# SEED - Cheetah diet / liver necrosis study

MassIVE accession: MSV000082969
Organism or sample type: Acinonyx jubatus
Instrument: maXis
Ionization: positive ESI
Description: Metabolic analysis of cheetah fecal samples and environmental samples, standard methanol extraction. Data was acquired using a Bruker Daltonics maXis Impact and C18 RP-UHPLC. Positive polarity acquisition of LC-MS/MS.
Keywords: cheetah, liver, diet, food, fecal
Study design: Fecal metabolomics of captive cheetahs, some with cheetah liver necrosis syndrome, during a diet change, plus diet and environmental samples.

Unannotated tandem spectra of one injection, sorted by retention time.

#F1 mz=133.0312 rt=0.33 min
peakList:
- [69.069, 159]
- [71.072, 27]
- [86.096, 1000]
- [87.099, 53]
- [91.053, 131]
- [107.048, 53]

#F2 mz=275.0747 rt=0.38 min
peakList:
- [84.044, 56]
- [86.094, 108]
- [127.047, 68]
- [131.079, 51]
- [159.028, 1000]
- [160.027, 63]
- [164.998, 68]
- [183.005, 51]
- [219.026, 97]
- [234.010, 92]
- [252.021, 102]
- [270.033, 78]

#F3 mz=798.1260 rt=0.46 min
peakList:
- [130.064, 23]
- [132.043, 31]
- [132.080, 53]
- [148.077, 22]
- [159.090, 20]
- [160.076, 1000]
- [161.080, 101]
- [177.102, 938]
- [178.105, 114]
- [622.026, 46]

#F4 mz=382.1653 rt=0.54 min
peakList:
- [84.961, 63]
- [156.032, 96]
- [174.043, 94]
- [184.028, 737]
- [185.030, 39]
- [202.039, 1000]
- [203.041, 46]
- [220.050, 470]
- [283.099, 141]
- [301.110, 27]

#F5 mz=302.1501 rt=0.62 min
peakList:
- [130.064, 73]
- [146.066, 44]
- [148.077, 64]
- [168.082, 42]
- [170.083, 102]
- [180.082, 126]
- [181.086, 44]
- [197.106, 58]
- [243.113, 1000]
- [244.116, 123]

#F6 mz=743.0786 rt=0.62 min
peakList:
- [105.069, 161]
- [106.069, 25]
- [122.058, 38]
- [122.096, 174]
- [540.013, 20]
- [622.028, 1000]
- [623.032, 153]
- [644.008, 258]

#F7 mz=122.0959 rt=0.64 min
peakList:
- [77.038, 613]
- [78.036, 27]
- [79.054, 379]
- [95.048, 205]
- [102.045, 26]
- [103.054, 788]
- [104.056, 62]
- [105.044, 281]
- [105.069, 1000]
- [106.052, 28]
- [106.073, 77]

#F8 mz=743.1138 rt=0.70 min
peakList:
- [105.069, 187]
- [122.058, 45]
- [122.095, 183]
- [540.021, 57]
- [622.030, 1000]
- [623.030, 172]
- [644.011, 152]

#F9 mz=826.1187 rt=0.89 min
peakList:
- [146.056, 31]
- [188.071, 418]
- [189.073, 33]
- [205.099, 220]
- [540.002, 27]
- [622.030, 1000]
- [623.031, 154]
- [624.034, 24]

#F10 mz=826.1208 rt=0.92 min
peakList:
- [159.093, 34]
- [188.070, 341]
- [189.074, 34]
- [205.097, 175]
- [206.102, 51]
- [621.958, 33]
- [622.028, 1000]
- [623.031, 131]

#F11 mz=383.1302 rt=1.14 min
peakList:
- [120.083, 25]
- [130.066, 28]
- [144.076, 26]
- [159.091, 81]
- [221.013, 344]
- [222.016, 28]
- [223.029, 1000]
- [224.031, 69]
- [225.026, 310]
- [226.033, 21]
- [239.024, 198]
- [240.030, 49]
- [241.041, 158]
- [243.037, 70]

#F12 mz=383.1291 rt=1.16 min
peakList:
- [89.938, 30]
- [130.065, 32]
- [159.090, 172]
- [221.014, 414]
- [222.982, 49]
- [223.029, 1000]
- [224.033, 164]
- [225.028, 466]
- [239.024, 220]
- [240.028, 40]
- [241.038, 187]
- [243.039, 94]
